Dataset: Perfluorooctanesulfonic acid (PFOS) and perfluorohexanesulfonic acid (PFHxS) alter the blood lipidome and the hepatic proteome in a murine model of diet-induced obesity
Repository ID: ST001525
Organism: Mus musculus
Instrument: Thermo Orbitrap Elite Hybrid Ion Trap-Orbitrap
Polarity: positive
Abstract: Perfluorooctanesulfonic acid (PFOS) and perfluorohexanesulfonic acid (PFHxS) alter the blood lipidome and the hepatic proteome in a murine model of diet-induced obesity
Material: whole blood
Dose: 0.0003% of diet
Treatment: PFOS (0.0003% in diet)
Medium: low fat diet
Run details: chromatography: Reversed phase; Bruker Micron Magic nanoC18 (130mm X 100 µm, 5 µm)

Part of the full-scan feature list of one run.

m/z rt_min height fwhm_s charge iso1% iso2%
768.587 38.90 8.4e2 20 - - -
754.535 38.90 7.2e2 26 - - -
360.322 38.93 3.4e3 74 - - -
476.313 38.93 1.5e3 64 - - -
529.047 38.93 1.2e3 47 - - -
484.283 38.95 1.3e3 32 - - -
382.101 38.95 1.0e3 7 - - -
503.295 38.95 8.0e2 7 - - -
502.141 38.99 1.0e3 45 - - -
472.078 39.03 3.1e3 57 - - -
413.058 39.03 2.0e3 71 - - -
456.122 39.03 1.8e3 14 - - -
491.085 39.03 1.4e3 30 - - -
401.254 39.03 1.3e3 12 - - -
354.337 39.06 1.2e3 36 - - -
367.070 39.06 1.1e3 42 - - -
604.537 39.06 9.2e2 52 - - -
351.091 39.06 8.4e2 12 - - -
539.146 39.06 7.9e2 34 - - -
374.102 39.10 2.9e3 25 - - -
628.536 39.10 9.3e2 68 - - -
1223.342 39.10 8.1e2 15 - - -
659.286 39.10 7.4e2 17 - - -
402.988 39.12 1.1e3 20 - - -
387.289 39.12 1.1e3 15 - - -
427.089 39.12 7.5e2 19 - - -
599.114 39.16 6.8e3 10 1 30 -
568.338 39.16 1.6e3 53 - - -
354.658 39.16 1.1e3 34 - - -
354.693 39.16 8.1e2 27 - - -
419.013 39.16 7.8e2 25 - - -
647.510 39.16 7.4e2 28 - - -
399.251 39.18 1.1e4 10 1 18 -
421.233 39.18 9.4e3 10 - - -
472.097 39.18 8.9e2 30 - - -
841.173 39.18 7.6e2 19 - - -
365.135 39.21 3.3e3 21 - - -
607.114 39.21 1.8e3 129 - - -
790.536 39.21 1.1e3 31 - - -
493.031 39.21 7.6e2 21 - - -
355.533 39.27 1.3e3 25 - - -
355.353 39.27 8.2e2 34 - - -
401.288 39.35 5.1e3 14 - - -
479.261 39.35 4.0e3 12 - - -
520.338 39.35 3.9e3 54 1 34 -
581.364 39.35 3.3e3 16 - - -
445.313 39.35 3.1e3 13 - - -
383.128 39.35 1.8e3 23 - - -
389.305 39.35 8.7e2 33 - - -
399.309 39.35 8.6e2 26 - - -
417.039 39.41 5.4e3 24 - - -
537.338 39.41 3.6e3 16 - - -
357.260 39.41 3.1e3 12 - - -
354.629 39.41 1.3e3 31 - - -
404.944 39.41 1.0e3 53 - - -
493.313 39.45 3.8e3 12 - - -
405.262 39.45 3.7e3 12 - - -
449.287 39.45 3.6e3 12 - - -
502.328 39.45 2.0e3 36 - - -
354.688 39.45 1.2e3 37 - - -
405.222 39.45 7.5e2 30 - - -
396.068 39.47 2.0e3 23 - - -
361.234 39.47 2.0e3 12 - - -
355.336 39.47 1.4e3 72 - - -
427.068 39.47 1.3e3 12 - - -
395.119 39.47 1.3e3 29 - - -
354.579 39.47 1.1e3 25 - - -
400.342 39.54 3.1e3 84 - - -
426.359 39.54 2.4e3 90 - - -
402.988 39.54 8.9e2 21 - - -
769.556 39.54 7.2e2 19 - - -
383.204 39.59 9.2e3 13 - - -
433.089 39.59 3.6e3 133 - - -
820.208 39.59 7.3e2 21 - - -
779.229 39.63 9.8e2 83 - - -
455.065 39.63 9.8e2 39 - - -
533.114 39.63 9.0e2 83 - - -
539.147 39.63 7.4e2 14 - - -
373.103 39.69 1.1e4 230 - - -
544.338 39.69 4.6e3 50 1 30 -
354.337 39.69 1.1e3 12 - - -
790.536 39.69 7.8e2 21 - - -
355.535 39.72 1.8e3 41 - - -
483.152 39.72 1.2e3 170 - - -
355.523 39.72 1.2e3 19 - - -
526.328 39.72 1.2e3 54 - - -
763.601 39.72 1.1e3 17 - - -
485.360 39.72 1.0e3 51 - - -
439.089 39.72 8.7e2 22 - - -
580.123 39.72 8.6e2 29 - - -
383.243 39.75 1.1e3 19 - - -
354.347 39.75 1.1e3 51 - - -
354.193 39.75 9.0e2 17 - - -
355.436 39.75 8.9e2 19 - - -
875.199 39.75 8.1e2 21 - - -
525.143 39.75 7.5e2 46 - - -
579.291 39.79 1.8e3 10 - - -
639.105 39.79 1.4e3 103 - - -
784.185 39.79 1.1e3 81 - - -
623.091 39.79 9.2e2 69 - - -
434.047 39.79 7.8e2 25 - - -
354.821 39.79 7.8e2 30 - - -
354.766 39.79 7.1e2 29 - - -
719.404 39.83 1.6e3 22 - - -
548.094 39.83 1.1e3 111 - - -
591.120 39.83 8.5e2 54 - - -
705.210 39.83 8.1e2 31 - - -
354.602 39.83 8.1e2 32 - - -
502.141 39.83 7.6e2 64 - - -
383.295 39.83 7.5e2 8 - - -
763.430 39.86 1.1e3 10 - - -
543.154 39.86 8.5e2 62 - - -
573.164 39.86 8.4e2 24 - - -
675.378 39.89 1.7e3 14 - - -
456.120 39.89 1.4e3 59 - - -
405.961 39.89 1.2e3 247 - - -
607.133 39.89 8.0e2 54 - - -
622.076 39.89 7.9e2 25 - - -
631.352 39.93 1.6e3 16 - - -
501.106 39.93 1.3e3 73 - - -
354.665 39.93 1.2e3 52 - - -
529.047 39.93 9.9e2 38 - - -
355.560 39.93 8.6e2 11 - - -
355.424 39.93 7.9e2 26 - - -
494.049 39.93 7.4e2 22 - - -
632.189 39.93 7.4e2 35 - - -
410.114 39.96 2.8e3 67 - - -
769.493 39.96 1.9e3 16 - - -
813.519 39.96 1.5e3 18 - - -
587.326 39.96 1.4e3 16 - - -
355.451 39.96 1.3e3 54 - - -
383.044 39.96 7.6e2 19 - - -
742.493 39.99 1.2e3 13 - - -
402.358 39.99 1.1e3 75 - - -
354.753 39.99 9.0e2 50 - - -
354.679 39.99 8.8e2 10 - - -
551.355 39.99 8.2e2 19 - - -
1082.258 39.99 7.3e2 25 - - -
984.254 39.99 7.1e2 30 - - -
411.111 40.05 2.3e3 48 - - -
681.440 40.05 1.4e3 21 - - -
355.431 40.05 1.2e3 32 - - -
409.115 40.11 1.4e4 54 - - -
355.415 40.11 1.1e3 27 - - -
355.392 40.11 8.4e2 64 - - -
355.408 40.11 7.2e2 23 - - -
523.114 40.18 3.2e3 31 1 38 -
355.340 40.18 1.1e3 17 - - -
355.339 40.22 1.4e3 75 - - -
567.068 40.22 9.5e2 48 - - -
354.730 40.31 1.0e3 21 - - -
466.127 40.31 9.1e2 23 - - -
648.430 40.37 1.5e3 16 - - -
354.706 40.37 1.5e3 61 - - -
705.478 40.37 1.0e3 16 - - -
354.651 40.37 9.0e2 25 - - -
473.094 40.37 8.9e2 17 - - -
790.536 40.37 8.3e2 23 - - -
560.378 40.41 2.4e3 17 - - -
604.404 40.41 2.2e3 17 - - -
414.064 40.41 7.6e2 52 - - -
521.117 40.47 1.3e4 21 1 36 -
477.282 40.47 1.7e3 13 - - -
389.230 40.47 1.7e3 10 - - -
516.352 40.47 1.2e3 10 - - -
678.477 40.47 1.1e3 10 - - -
439.203 40.47 7.4e2 23 - - -
433.256 40.49 2.8e3 17 - - -
639.406 40.53 3.1e3 17 - - -
634.450 40.53 1.7e3 11 - - -
595.135 40.58 2.0e4 12 - - -
651.143 40.58 1.3e4 12 - - -
667.174 40.58 1.3e4 12 1 62 -
537.148 40.58 1.2e4 12 - - -
551.354 40.58 1.1e4 12 1 25 -
799.180 40.58 1.0e4 12 1 65 -
1021.236 40.58 9.9e3 12 - - -
507.328 40.58 9.0e3 14 1 25 -
595.154 40.58 8.0e3 12 - - -
1263.321 40.58 6.6e3 12 1 55 -
480.156 40.58 6.4e3 15 - - -
777.231 40.58 6.1e3 12 - - -
835.218 40.58 5.9e3 12 - - -
595.380 40.58 5.7e3 18 1 35 -
948.218 40.58 4.7e3 12 - - -
546.398 40.58 4.4e3 12 - - -
727.160 40.58 4.3e3 12 - - -
529.371 40.58 4.3e3 12 - - -
1150.322 40.58 4.2e3 14 1 79 -
840.173 40.58 4.0e3 14 1 36 -
710.163 40.58 3.9e3 12 - - -
874.199 40.58 3.8e3 12 - - -
653.141 40.58 3.7e3 12 - - -
727.141 40.58 3.7e3 14 - - -
927.266 40.58 3.6e3 12 - - -
566.051 40.58 3.6e3 12 - - -
590.425 40.58 3.4e3 15 - - -
852.247 40.58 3.4e3 12 - - -
441.320 40.58 3.1e3 14 - - -
485.346 40.58 3.1e3 12 - - -
573.398 40.58 2.6e3 18 - - -
1082.256 40.58 2.2e3 10 - - -
641.068 40.58 2.0e3 21 - - -
493.031 40.58 1.9e3 75 - - -
355.542 40.58 1.8e3 14 - - -
397.295 40.58 1.8e3 15 - - -
355.511 40.58 1.7e3 45 - - -
932.222 40.58 1.6e3 53 - - -
472.097 40.58 1.6e3 75 - - -
469.137 40.58 1.5e3 18 - - -
355.529 40.58 1.5e3 50 - - -
515.122 40.58 1.4e3 135 - - -
535.005 40.58 1.4e3 49 - - -
714.089 40.58 1.3e3 33 - - -
354.596 40.58 1.3e3 73 - - -
419.277 40.65 1.1e4 15 1 23 -
453.140 40.65 1.1e4 47 1 25 -
463.302 40.65 8.1e3 15 1 28 -
425.216 40.65 5.4e3 12 - - -
375.250 40.65 3.6e3 15 - - -
435.344 40.75 7.4e2 26 - - -
355.466 40.81 1.2e3 17 - - -
354.337 40.87 2.1e3 71 - - -
383.101 40.87 1.6e3 47 - - -
383.331 40.87 1.4e3 52 - - -
405.221 40.87 1.2e3 20 - - -
354.614 40.87 1.2e3 17 - - -
395.368 40.87 1.1e3 34 - - -
354.606 40.93 1.9e3 54 - - -
354.723 40.93 1.6e3 36 - - -
355.438 40.93 1.4e3 24 - - -
799.181 40.97 3.1e4 13 1 77 46
383.141 40.97 3.1e4 10 - - -
1077.261 40.97 3.1e4 13 1 103 87
1148.323 40.97 2.9e4 13 1 54 32
725.162 40.97 2.8e4 13 1 72 38
1021.237 40.97 2.8e4 13 1 94 67
786.599 40.97 2.7e4 13 1 56 -
782.568 40.97 2.5e4 13 1 51 27
1146.323 40.97 2.5e4 13 1 98 -
758.568 40.97 2.4e4 13 1 43 -
460.950 40.97 2.3e4 13 1 37 20
399.006 40.97 2.2e4 13 1 28 -
702.212 40.97 2.1e4 13 1 59 48
1151.279 40.97 2.0e4 13 1 84 81
653.123 40.97 1.8e4 13 1 56 37
652.144 40.97 1.7e4 13 - - -
924.267 40.97 1.6e4 13 1 91 63
999.287 40.97 1.6e4 13 1 77 37
776.230 40.97 1.6e4 13 1 51 43
744.192 40.97 1.6e4 13 1 38 -
947.218 40.97 1.6e4 13 - - -
1117.282 40.97 1.6e4 24 - - -
998.287 40.97 1.5e4 13 - - -
968.245 40.97 1.5e4 24 1 47 -
565.053 40.97 1.5e4 13 1 40 -
360.062 40.97 1.5e4 34 - - -
732.552 40.97 1.4e4 13 1 53 -
850.248 40.97 1.4e4 13 1 59 55
1222.343 40.97 1.4e4 13 1 48 29
605.135 40.97 1.4e4 13 1 31 -
781.185 40.97 1.4e4 13 1 70 53
369.352 40.97 1.3e4 13 - - -
929.223 40.97 1.3e4 13 1 71 46
746.603 40.97 1.2e4 13 1 43 -
639.627 40.97 1.2e4 13 1 55 -
855.205 40.97 1.2e4 13 1 54 34
491.035 40.97 1.2e4 13 1 41 -
834.218 40.97 1.2e4 13 - - -
581.102 40.97 1.2e4 13 - - -
835.218 40.97 1.1e4 13 1 79 -
1220.344 40.97 1.1e4 13 1 86 -
529.137 40.97 1.1e4 13 - - -
711.125 40.97 1.1e4 13 1 38 -
875.199 40.97 1.0e4 13 - - -
493.048 40.97 1.0e4 13 - - -
1003.242 40.97 1.0e4 13 1 80 61
639.071 40.97 1.0e4 13 - - -
949.217 40.97 9.3e3 27 - - -
637.107 40.97 9.1e3 17 - - -
417.017 40.97 9.0e3 25 1 14 -
1097.257 40.97 8.9e3 17 1 67 -
433.047 40.97 8.7e3 17 1 33 -
640.071 40.97 8.5e3 13 - - -
727.142 40.97 8.5e3 24 1 56 -
535.969 40.97 8.1e3 13 1 56 -
433.065 40.97 7.8e3 25 - - -
625.037 40.97 7.7e3 13 - - -
783.165 40.97 7.7e3 13 - - -
552.018 40.97 7.7e3 13 - - -
471.096 40.97 7.7e3 67 - - -
810.599 40.97 7.5e3 13 - - -
679.155 40.97 7.2e3 13 - - -
713.090 40.97 6.8e3 13 - - -
610.182 40.97 6.7e3 13 - - -
720.589 40.97 6.4e3 13 - - -
608.987 40.97 6.4e3 13 - - -
753.611 40.97 6.4e3 13 1 43 -
711.110 40.97 6.1e3 13 - - -
507.065 40.97 5.7e3 25 - - -
1225.298 40.97 5.6e3 27 1 121 -
814.631 40.97 5.6e3 13 - - -
355.432 40.97 5.6e3 30 - - -
609.988 40.97 5.5e3 10 - - -
908.237 40.97 5.4e3 25 - - -
537.535 40.97 5.4e3 10 - - -
520.339 40.97 5.3e3 27 - - -
603.156 40.97 5.2e3 17 - - -
764.521 40.97 5.1e3 39 - - -
457.082 40.97 5.0e3 13 - - -
806.567 40.97 4.7e3 13 - - -
1295.362 40.97 4.7e3 31 1 102 -
354.812 40.97 4.6e3 25 - - -
654.142 40.97 4.5e3 35 - - -
984.254 40.97 4.4e3 10 - - -
385.293 40.97 4.3e3 13 - - -
490.107 40.97 4.2e3 21 - - -
982.255 40.97 4.2e3 34 - - -
1335.342 40.97 4.1e3 21 - - -
768.552 40.97 4.0e3 31 - - -
404.944 40.97 4.0e3 13 - - -
698.059 40.97 4.0e3 13 - - -
756.552 40.97 3.9e3 17 - - -
577.518 40.97 3.8e3 31 - - -
812.615 40.97 3.6e3 29 - - -
785.144 40.97 3.6e3 22 - - -
839.174 40.97 3.6e3 10 - - -
565.565 40.97 3.6e3 21 - - -
355.374 40.97 3.6e3 31 - - -
354.646 40.97 3.6e3 18 - - -
460.988 40.97 3.6e3 13 - - -
603.534 40.97 3.6e3 21 - - -
598.133 40.97 3.5e3 57 - - -
787.124 40.97 3.4e3 10 - - -
355.568 40.97 3.4e3 13 - - -
397.117 40.97 3.3e3 21 - - -
627.534 40.97 3.3e3 17 - - -
425.288 40.97 3.2e3 17 - - -
355.397 40.97 3.2e3 25 - - -
354.763 40.97 3.1e3 44 - - -
439.203 40.97 3.0e3 21 - - -
355.379 40.97 3.0e3 34 - - -
681.134 40.97 2.9e3 34 - - -
595.583 40.97 2.9e3 23 - - -
411.172 40.97 2.6e3 17 - - -
354.795 40.97 2.6e3 21 - - -
354.802 41.04 1.6e3 38 - - -
354.706 41.10 3.5e3 29 - - -
743.192 41.16 3.1e4 31 - - -
667.174 41.16 2.3e4 18 - - -
873.199 41.16 2.0e4 14 1 68 -
449.113 41.16 2.0e4 31 - - -
433.089 41.16 1.9e4 24 - - -
948.219 41.16 1.2e4 31 - - -
596.135 41.16 1.1e4 28 - - -
480.156 41.16 1.1e4 18 - - -
354.194 41.16 1.0e4 48 - - -
1264.321 41.16 9.8e3 34 - - -
597.132 41.16 9.6e3 24 - - -
669.171 41.16 9.5e3 24 - - -
360.066 41.16 8.6e3 14 - - -
876.197 41.16 8.3e3 28 - - -
669.154 41.16 8.3e3 27 1 62 -
449.096 41.16 7.2e3 39 - - -
354.733 41.16 7.1e3 26 - - -
354.679 41.16 6.2e3 14 - - -
354.752 41.16 6.2e3 18 - - -
355.369 41.16 6.0e3 21 - - -
354.774 41.16 5.8e3 21 - - -
355.475 41.16 5.8e3 28 - - -
950.217 41.16 5.8e3 21 - - -
354.622 41.16 5.8e3 21 - - -
355.417 41.16 5.8e3 31 - - -
355.545 41.16 5.8e3 38 - - -
355.393 41.16 5.7e3 21 - - -
354.601 41.16 5.7e3 21 - - -
355.599 41.16 5.7e3 28 - - -
354.728 41.16 5.5e3 21 - - -
354.663 41.16 5.4e3 24 - - -
443.334 41.16 5.1e3 24 - - -
355.332 41.16 5.1e3 45 - - -
354.712 41.16 4.9e3 27 - - -
355.482 41.16 4.7e3 28 - - -
355.411 41.16 4.7e3 34 - - -
523.114 41.16 4.6e3 18 - - -
493.013 41.16 4.6e3 28 - - -
354.741 41.16 4.5e3 24 - - -
355.443 41.16 4.4e3 21 - - -
713.124 41.16 4.4e3 43 - - -
355.532 41.16 4.3e3 38 - - -
355.421 41.16 4.1e3 31 - - -
355.463 41.16 4.1e3 14 - - -
354.688 41.16 4.1e3 14 - - -
354.544 41.16 4.1e3 24 - - -
355.324 41.16 4.1e3 29 3 50 -
355.562 41.16 3.9e3 28 - - -
370.165 41.16 3.9e3 35 - - -
390.111 41.16 3.8e3 38 - - -
354.534 41.16 3.5e3 31 - - -
354.758 41.16 3.4e3 50 - - -
